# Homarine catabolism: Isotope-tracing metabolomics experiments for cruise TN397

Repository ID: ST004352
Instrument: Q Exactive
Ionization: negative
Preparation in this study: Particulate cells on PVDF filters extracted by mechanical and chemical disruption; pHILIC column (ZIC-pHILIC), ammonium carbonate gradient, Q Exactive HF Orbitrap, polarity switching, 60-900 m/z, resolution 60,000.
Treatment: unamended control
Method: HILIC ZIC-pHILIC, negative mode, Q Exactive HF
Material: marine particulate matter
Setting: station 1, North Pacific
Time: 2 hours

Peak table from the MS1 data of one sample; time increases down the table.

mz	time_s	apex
121.0591	279	7.2e4
61.0014	280	3.6e5
273.0767	280	1.3e5
61.9780	280	1.3e5
117.0196	280	1.2e5
88.0029	280	5.0e4
129.0185	281	1.1e5
155.0356	281	1.1e5
62.0132	281	1.0e5
210.9497	281	9.7e4
147.0305	281	7.6e4
228.0890	281	7.3e4
187.0733	281	7.2e4
189.0890	281	4.1e4
146.9652	282	2.4e5
63.9995	282	9.9e4
114.9353	282	9.3e4
124.0276	282	5.6e4
68.0243	283	7.6e4
125.0711	283	6.6e4
80.9157	284	6.8e4
150.0301	284	5.5e4
72.9919	284	4.6e4
82.9598	285	7.0e4
91.0389	286	6.0e4
222.9697	286	4.3e4
139.9373	287	5.3e4
199.1701	289	6.9e4
129.0297	289	4.9e4
214.0815	289	9.1e4
235.9536	289	5.5e4
61.9981	290	1.2e5
128.0344	290	5.4e4
98.9658	292	2.3e5
112.0396	293	1.0e5
218.1048	293	5.1e4
217.0842	293	4.8e4
112.0142	294	5.0e4
284.2680	295	1.4e5
205.1595	296	1.5e5
193.0727	296	5.9e4
132.0387	296	5.4e4
61.0175	297	3.6e5
173.0462	297	1.4e5
189.0890	297	7.2e4
152.0822	297	6.6e4
211.0735	297	6.5e4
179.0935	297	5.8e4
158.0353	297	5.4e4
164.0652	297	5.1e4
197.0825	297	4.4e4
164.0570	297	4.1e4
95.9791	298	3.8e5
61.0042	298	7.9e4
191.0569	299	4.5e4
134.0463	300	2.7e5
100.0029	300	7.7e4
293.1764	300	4.4e4
188.0574	300	9.8e4
196.0625	300	8.9e4
150.0301	300	7.5e4
176.0572	300	6.3e4
61.0359	301	9.7e4
93.0194	301	9.0e4
154.0615	301	4.8e4
336.3279	302	8.5e4
117.9277	302	6.8e4
61.0011	303	4.1e5
87.0189	304	7.3e4
239.1401	304	6.9e4
110.0713	304	6.4e4
208.1102	304	6.3e4
179.0569	305	5.8e4
126.0300	305	5.7e4
239.1130	305	4.1e4
175.0619	306	3.7e5
173.0827	306	3.4e5
146.0716	306	3.1e5
162.0666	306	3.0e5
198.0782	306	2.5e5
117.0198	306	2.0e5
142.0402	306	1.4e5
61.9982	306	1.4e5
143.0354	306	9.2e4
80.0243	306	8.2e4
93.0277	306	7.8e4
230.1049	306	7.5e4
159.0305	306	7.4e4
123.0303	306	7.0e4
178.0616	306	7.0e4
218.1047	306	6.7e4
199.0621	306	6.2e4
249.0983	306	5.0e4
229.0843	306	4.8e4
194.9056	306	4.7e4
176.0937	308	6.7e4
74.9927	308	5.4e4
134.8937	309	5.4e4
164.0711	310	1.0e5
121.0591	310	8.6e4
137.0712	310	5.0e4
134.0463	311	3.7e5
93.0182	312	4.5e4
61.0175	313	3.1e5
248.7666	313	4.2e4
238.1278	314	6.7e4
112.0142	314	6.0e4
139.0617	314	5.4e4
103.0291	314	4.6e4
137.9397	315	3.0e5
336.3280	315	8.3e4
115.0503	315	7.8e4
134.0589	315	7.4e4
164.0571	315	6.4e4
116.9335	315	5.2e4
154.0614	315	4.9e4
90.0267	316	1.8e5
100.0393	316	1.4e5
119.0354	316	8.7e4
187.0733	316	8.0e4
110.0237	316	7.1e4
201.0891	316	6.6e4
126.0300	316	5.8e4
221.1546	316	5.3e4
93.0447	317	1.0e5
172.1213	317	5.0e4
61.0019	318	2.1e5
213.0892	318	1.1e5
117.0911	318	7.1e4
107.0604	319	4.0e4
214.0805	320	1.3e5
128.0344	320	6.1e4
124.0588	320	5.2e4
61.0271	321	1.2e5
154.0866	321	1.1e5
61.0368	321	7.1e4
191.0570	321	5.9e4
123.0667	322	2.2e5
158.0716	322	1.2e5
117.0448	322	8.3e4
61.0040	322	8.3e4
149.0825	322	8.2e4
243.0999	322	6.9e4
66.0166	322	6.3e4
151.0506	322	6.2e4
123.0303	322	6.2e4
255.1002	322	4.8e4
151.0699	322	4.1e4
82.0480	322	4.0e4
114.9350	323	8.4e4
108.0323	323	3.8e4
61.0175	324	1.9e5
166.0617	324	6.8e4
159.0305	324	6.4e4
86.0236	326	3.8e5
61.9864	326	1.0e5
95.0604	327	1.2e5
84.0273	327	1.1e5
147.0305	327	9.3e4
211.0735	327	7.4e4
101.0346	327	7.2e4
237.0894	327	6.4e4
227.1050	327	6.1e4
119.0479	327	5.4e4
80.9157	327	5.2e4
226.9570	327	3.9e4
223.0736	328	4.6e4
160.0509	330	1.5e5
199.1701	330	6.2e4
178.0617	330	4.5e4
182.0467	330	4.1e4
208.1101	330	3.9e4
61.0270	331	1.1e5
117.9277	331	3.8e4
146.0352	332	1.6e5
150.0301	332	7.4e4
110.0713	332	7.3e4
180.0775	332	5.9e4
179.0935	332	5.5e4
108.0447	332	5.3e4
158.0353	332	4.3e4
241.0846	332	4.0e4
243.1000	332	7.0e4
103.0291	332	5.8e4
99.0553	332	5.7e4
122.0544	333	5.1e4
170.0466	333	4.3e4
186.0780	334	4.1e5
107.0241	334	4.0e5
138.0664	334	3.9e5
108.0557	334	3.6e5
162.0778	334	2.1e5
104.0244	334	1.8e5
196.0625	334	8.1e4
176.0824	334	7.7e4
189.0891	334	5.6e4
200.0574	334	5.0e4
164.0570	334	4.7e4
119.0605	335	1.9e5
61.0361	335	1.2e5
191.0934	335	1.1e5
228.0890	335	8.0e4
229.0844	335	5.0e4
178.0729	335	4.4e4
78.9177	335	4.3e4
176.0573	336	5.7e4
114.9352	337	8.5e4
207.0659	337	6.8e4
158.0546	338	4.7e4
126.0664	338	4.4e4
139.0617	339	5.0e4
121.0398	340	2.6e5
161.0826	340	2.1e5
184.0624	340	1.8e5
174.0780	340	1.6e5
158.0465	340	1.4e5
188.0936	340	1.1e5
147.0557	340	7.6e4
137.0711	340	6.0e4
218.1047	340	6.0e4
230.1048	340	5.5e4
116.9335	340	4.9e4
172.0704	340	4.8e4
222.9699	340	4.3e4
255.1004	340	4.1e4
187.0734	342	8.0e4
151.0505	342	5.3e4
237.0893	342	5.1e4
115.0139	342	4.0e4
61.0016	343	1.9e5
108.0386	343	1.2e5
135.0303	343	1.2e5
132.0194	343	5.6e4
119.0435	343	5.0e4
164.0653	343	4.2e4
69.0083	344	3.0e5
67.0289	344	2.7e5
84.0192	344	2.2e5
187.0620	344	1.5e5
94.0036	344	9.9e4
166.0617	344	8.2e4
141.0661	344	5.0e4
117.0911	346	6.4e4
61.0045	347	9.9e4
93.0195	347	8.0e4
215.0095	347	4.9e4
78.9657	347	4.3e4
116.9275	348	3.2e5
128.0092	348	3.9e4
61.0271	349	1.1e5
228.0699	349	7.0e4
226.9556	349	4.7e4
208.1100	349	4.7e4
139.9372	350	6.1e4
108.0445	350	4.5e4
115.0292	351	1.2e5
214.0805	351	1.1e5
61.9982	351	1.1e5
204.0887	351	9.7e4
146.0463	351	9.5e4
193.0728	351	8.0e4
229.0845	351	6.6e4
129.0296	351	5.8e4
215.0998	351	5.8e4
148.0701	351	5.4e4
241.0845	351	4.7e4
239.1400	352	6.8e4
191.0570	352	6.2e4
137.0711	352	5.3e4
66.0166	353	6.6e4
211.9121	353	6.5e4
132.0388	353	5.4e4
116.9335	353	4.6e4
61.0021	353	1.6e5
171.1384	353	7.2e4
82.0480	353	6.4e4
215.0930	353	5.6e4
151.0392	354	6.2e4
116.0343	354	5.8e4
65.9974	355	3.5e5
108.0192	355	3.4e5
99.0189	355	3.2e5
80.0243	355	1.1e5
85.0396	355	9.8e4
125.0711	355	8.6e4
126.0300	355	8.6e4
96.0192	355	7.8e4
114.9352	355	7.8e4
115.0139	355	5.2e4
205.0729	355	5.1e4
85.0032	355	4.9e4
103.0287	355	3.8e4
116.0244	356	2.7e5
185.0828	356	1.5e5
133.0591	356	1.3e5
211.0735	356	7.0e4
157.0114	356	6.2e4
117.9277	356	5.4e4
147.0556	356	4.9e4
89.0134	357	2.7e5
213.0894	357	1.5e5
155.0355	357	1.2e5
225.0893	357	1.2e5
169.0514	357	1.0e5
201.0891	357	8.4e4
194.9055	357	7.2e4
187.0734	357	7.0e4
134.0545	357	6.7e4
105.9824	357	5.5e4
137.0541	357	5.3e4
239.1131	357	4.9e4
119.0479	357	4.2e4
135.0384	358	4.2e4
79.9562	359	7.8e4
107.0491	359	4.7e4
77.9685	360	5.1e4
115.0058	360	4.8e4
311.1691	361	5.5e4
222.9698	361	3.8e4
126.0300	363	6.0e4
152.0380	363	5.3e4
100.0029	363	6.1e4
93.0196	363	4.7e4
211.9117	363	4.2e4
200.0574	367	6.4e4
336.3278	367	6.1e4
172.0623	368	3.3e5
134.0715	368	3.2e5
160.0622	368	2.0e5
190.0730	368	1.7e5
94.0036	368	1.6e5
79.0290	368	1.2e5
196.0626	368	8.6e4
96.0444	368	8.4e4
201.0890	368	6.2e4
243.1000	368	6.2e4
151.0506	368	6.2e4
170.0466	368	5.9e4
108.0323	368	5.9e4
96.0193	368	5.8e4
134.8937	368	4.3e4
159.0669	369	4.3e5
189.0778	369	2.2e5
221.1546	369	5.8e4
158.0353	369	5.7e4
108.0444	369	5.4e4
226.9540	369	4.5e4
96.0556	370	3.7e5
173.0827	370	3.0e5
144.0559	370	2.7e5
91.0390	370	2.6e5
161.0826	370	2.3e5
76.0029	370	1.9e5
167.0570	370	1.8e5
98.0349	370	1.5e5
117.0198	370	1.3e5
72.9919	370	1.2e5
112.0506	370	8.8e4
203.0935	370	8.6e4
97.0033	370	6.9e4
83.0433	370	6.6e4
85.0032	370	6.4e4
126.0664	370	6.1e4
237.0893	370	5.0e4
255.0999	370	4.2e4
123.0667	371	1.9e5
115.0292	371	9.5e4
154.0614	371	5.8e4
180.0776	371	5.6e4
74.9927	372	4.8e4
135.0192	372	4.0e4
140.9855	373	1.3e5
131.0435	374	5.5e4
107.0492	374	4.7e4
114.0551	374	4.1e4
129.0548	374	5.2e4
137.0541	374	4.2e4
214.0811	375	1.2e5
198.0782	377	2.2e5
73.0158	377	1.8e5
107.0370	377	1.7e5
94.0400	377	1.5e5
228.0890	377	1.0e5
201.0779	377	9.3e4
155.0356	377	7.7e4
139.0617	377	7.7e4
149.0713	377	6.0e4
230.1047	377	6.0e4
211.0973	377	5.5e4
147.0556	377	4.3e4
61.0275	378	7.9e4
88.0029	378	6.8e4
152.0822	378	4.5e4
172.0068	379	1.9e5
82.9598	379	6.1e4
238.1278	381	5.9e4
179.0569	383	1.0e5
178.0616	383	7.0e4
110.0713	383	6.6e4
128.0344	383	6.1e4
